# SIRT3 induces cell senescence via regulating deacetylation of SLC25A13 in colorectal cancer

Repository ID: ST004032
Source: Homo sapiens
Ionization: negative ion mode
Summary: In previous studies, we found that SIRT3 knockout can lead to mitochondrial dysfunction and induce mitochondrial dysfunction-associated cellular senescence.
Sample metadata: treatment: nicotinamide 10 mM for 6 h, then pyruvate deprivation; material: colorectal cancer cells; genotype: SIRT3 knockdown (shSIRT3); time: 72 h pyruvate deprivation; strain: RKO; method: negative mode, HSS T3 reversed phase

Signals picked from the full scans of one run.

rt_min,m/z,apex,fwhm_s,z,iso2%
11.91,398.2643,1.4e6,5,1,-
11.91,594.3753,1.3e6,29,1,-
11.91,498.3185,4.3e5,7,-,-
11.91,383.1879,3.0e5,19,-,-
11.91,1017.5912,2.3e5,7,-,-
11.91,544.2640,2.0e5,11,-,-
11.93,273.0758,1.8e6,5,1,-
11.93,496.3027,3.3e5,8,-,-
11.94,145.0499,1.1e6,16,-,-
11.94,438.2607,5.9e5,8,-,-
11.96,588.3283,1.6e6,6,1,-
11.97,256.1906,3.0e5,4,-,-
11.99,134.0453,1.9e6,17,-,-
11.99,434.2659,2.3e5,11,-,-
11.99,293.2111,2.3e5,7,-,-
12.01,612.3281,1.7e6,7,1,11
12.01,464.2762,1.4e6,6,1,-
12.01,243.1952,6.0e5,5,-,-
12.01,317.2109,2.2e5,9,-,-
12.02,315.2527,2.1e6,5,1,-
12.02,269.2111,8.1e5,13,1,-
12.04,285.2060,4.7e5,8,-,-
12.04,267.1954,3.4e5,9,-,-
12.06,353.1962,2.1e5,6,-,-
12.07,84.0072,1.9e6,12,-,-
12.07,589.3317,5.5e5,6,-,-
12.07,91.0282,1.8e5,4,-,-
12.09,374.1383,3.6e5,5,1,-
12.09,286.8831,2.0e5,4,-,-
12.10,377.2713,3.4e5,71,-,-
12.12,743.5398,9.3e5,26,-,-
12.12,390.2383,5.9e5,4,-,-
12.12,722.5123,5.1e5,31,-,-
12.12,727.5448,1.9e5,25,-,-
12.13,714.5052,2.1e6,94,-,-
12.13,99.9239,1.8e6,13,-,-
12.13,132.9216,1.4e6,9,-,-
12.13,766.5377,8.5e5,27,1,-
12.13,700.5258,8.2e5,98,1,17
12.13,764.5203,4.7e5,22,-,-
12.13,96.8358,4.6e5,8,-,-
12.13,269.1301,3.5e5,53,-,-
12.13,738.5063,2.8e5,22,1,-
12.13,746.5079,2.3e5,18,-,-
12.13,138.0290,1.8e5,23,-,-
12.13,856.6035,1.8e5,14,-,-
12.13,884.5334,1.7e5,17,-,-
12.13,121.0388,1.6e5,15,-,-
12.15,464.2762,2.1e6,6,1,-
12.15,502.2923,1.3e6,5,1,-
12.15,552.3287,4.9e5,6,1,-
12.15,488.0790,4.0e5,5,1,-
12.15,136.8898,3.4e5,45,-,-
12.15,741.5245,2.6e5,23,-,-
12.15,164.0333,2.3e5,6,-,-
12.15,724.5256,2.2e5,14,-,-
12.15,91.0282,1.9e5,5,-,-
12.15,135.8929,1.8e5,30,-,-
12.15,728.5205,1.7e5,11,-,-
12.15,838.5929,1.7e5,20,-,-
12.17,114.9322,1.3e6,21,-,-
12.17,134.8928,1.1e6,49,-,-
12.17,744.5511,8.5e5,26,-,-
12.17,726.5413,4.3e5,22,-,-
12.17,528.2709,3.2e5,14,-,-
12.17,241.1797,2.1e5,13,-,-
12.17,89.5101,1.6e5,13,-,-
12.18,742.5365,2.0e6,28,-,-
12.18,716.5207,1.8e6,99,1,-
12.18,271.2268,1.5e6,10,1,-
12.18,584.3180,7.7e5,5,-,-
12.18,118.9250,6.3e5,60,-,-
12.18,765.5243,2.4e5,45,-,-
12.18,78.9572,1.9e5,8,-,-
12.20,422.2661,3.5e5,5,-,-
12.20,133.0124,1.7e5,31,-,-
12.22,343.2263,3.1e5,10,-,-
12.22,404.1485,2.0e5,5,-,-
12.23,295.2265,1.5e6,4,1,-
12.23,610.3337,8.9e5,5,-,-
12.23,270.2065,5.0e5,4,-,-
12.23,492.3441,2.0e5,20,-,-
12.23,91.0281,2.0e5,8,-,-
12.25,239.0660,5.9e5,3,-,-
12.25,287.2216,2.2e5,5,-,-
12.26,319.2264,1.1e6,5,1,-
12.26,141.0178,1.6e5,12,-,-
12.28,502.2921,1.1e6,6,-,-
12.28,221.1532,7.1e5,4,-,-
12.28,640.3446,2.2e5,4,-,-
12.28,250.1436,1.6e5,3,-,-
12.30,115.9229,1.6e5,21,-,-
12.31,115.9144,1.8e5,17,-,-
12.33,132.9216,1.8e6,12,-,-
12.33,96.8357,3.9e5,5,-,-
12.35,345.2423,1.6e5,6,-,-
12.36,610.3335,1.5e6,5,1,-
12.36,243.1953,8.0e5,6,-,-
12.36,409.2021,2.4e5,16,-,-
12.36,171.9452,2.1e5,36,-,-
12.38,297.2421,1.1e6,8,1,-
12.38,313.2372,6.3e5,6,1,-
12.38,552.3286,2.7e5,10,1,-
12.39,295.2265,3.0e5,8,-,-
12.39,321.2421,1.9e5,8,-,-
12.41,568.3234,4.3e5,7,1,-
12.43,132.9216,2.1e6,14,-,-
12.43,277.1432,8.5e5,4,-,-
12.43,213.0138,2.5e5,19,-,-
12.43,578.2170,2.2e5,4,-,-
12.43,528.3073,2.1e5,6,-,-
12.44,134.0453,1.5e6,7,-,-
12.44,199.1324,2.8e5,6,-,-
12.44,115.9146,1.8e5,20,-,-
12.46,284.2219,1.0e6,4,-,-
12.48,269.2111,5.8e5,6,-,-
12.48,317.2108,2.4e5,4,-,-
12.49,271.2267,4.9e5,4,-,-
12.49,141.0182,1.9e5,13,-,-
12.51,372.1588,5.8e5,5,-,-
12.51,149.0226,1.7e5,68,-,-
12.52,134.0453,1.6e6,6,-,-
12.52,243.1952,6.5e5,5,-,-
12.54,127.0130,1.1e6,66,-,-
12.56,383.2901,2.2e5,4,-,-
12.56,115.9231,2.0e5,29,-,-
12.56,541.3321,1.6e5,37,-,-
12.59,323.1701,2.1e6,4,-,-
12.59,299.2578,1.3e6,4,1,-
12.59,388.1539,5.9e5,4,-,-
12.59,187.1051,2.1e5,44,-,-
12.61,132.9215,2.1e6,5,-,-
12.61,158.0706,7.2e5,86,-,-
12.61,397.3053,7.2e5,4,-,-
12.61,540.3286,5.3e5,32,-,-
12.61,203.9380,3.7e5,65,-,-
12.61,141.0184,1.6e5,14,-,-
12.62,125.9270,1.8e5,32,-,-
12.64,269.2111,4.5e5,6,1,-
12.67,91.0282,2.2e5,25,-,-
12.71,104.0235,2.5e5,32,-,-
12.72,134.0453,1.9e6,14,-,-
12.74,85.0025,1.4e6,75,-,-
12.74,319.2264,1.3e6,5,1,-
12.77,131.0346,9.5e5,18,-,-
12.77,295.2266,2.5e5,7,-,-
12.79,132.9216,1.3e6,7,-,-
12.79,257.2110,3.3e5,5,-,-
12.79,342.2634,3.2e5,5,-,-
12.79,409.3094,2.5e5,9,-,-
12.81,381.1939,6.2e5,4,-,-
12.81,427.1989,4.3e5,4,-,-
12.81,277.1433,1.7e5,16,-,-
12.81,220.1455,1.7e5,4,-,-
12.82,301.2160,1.1e6,5,1,-
12.82,401.1409,5.7e5,4,1,-
12.85,314.2147,1.9e5,9,-,-
12.87,271.2268,1.5e6,5,1,-
12.89,134.0453,1.6e6,6,-,-
12.90,131.0346,1.2e6,7,-,-
12.90,255.1954,6.1e5,5,-,-
12.90,275.0102,2.5e5,26,-,-
12.90,141.0187,1.9e5,23,-,-
12.92,132.9216,1.5e6,9,-,-
12.94,517.1847,3.8e5,4,-,-
12.94,377.1411,3.6e5,4,-,-
12.94,356.2791,2.2e5,4,-,-
12.94,507.3671,1.7e5,5,-,-
12.97,134.0453,1.7e6,6,-,-
12.97,277.2161,1.8e5,7,-,-
12.99,106.0422,1.7e5,33,-,-
12.99,141.0184,1.6e5,13,-,-
13.00,297.2422,1.1e6,6,1,-
13.00,523.3466,6.8e5,4,1,-
13.00,416.2425,3.5e5,4,-,-
13.00,154.0128,1.7e5,62,-,-
13.02,343.2265,2.5e5,5,-,-
13.02,499.1745,2.2e5,4,-,-
13.05,84.9493,1.7e6,8,-,-
13.05,183.9327,6.0e5,9,-,-
13.05,94.0028,3.9e5,7,-,-
13.07,194.9721,6.6e5,42,-,-
13.07,205.9648,3.1e5,43,-,-
13.09,129.0174,9.2e5,30,-,-
13.09,146.0533,1.9e5,5,-,-
13.10,196.0236,3.1e5,8,-,-
13.12,132.9216,2.1e6,8,-,-
13.12,327.1256,1.8e6,4,-,-
13.12,191.0558,9.4e5,62,-,-
13.12,120.0548,9.1e5,78,-,-
13.12,134.0341,8.5e5,106,-,-
13.12,354.1489,7.1e5,4,-,-
13.12,356.1284,5.3e5,4,-,-
13.12,158.0454,2.8e5,52,-,-
13.12,204.0875,2.2e5,14,-,-
13.12,621.5185,2.1e5,8,-,-
13.14,130.0392,1.1e6,81,-,-
13.14,80.9150,2.7e5,95,-,-
13.14,211.0722,2.6e5,24,-,-
13.14,196.0612,2.6e5,34,-,-
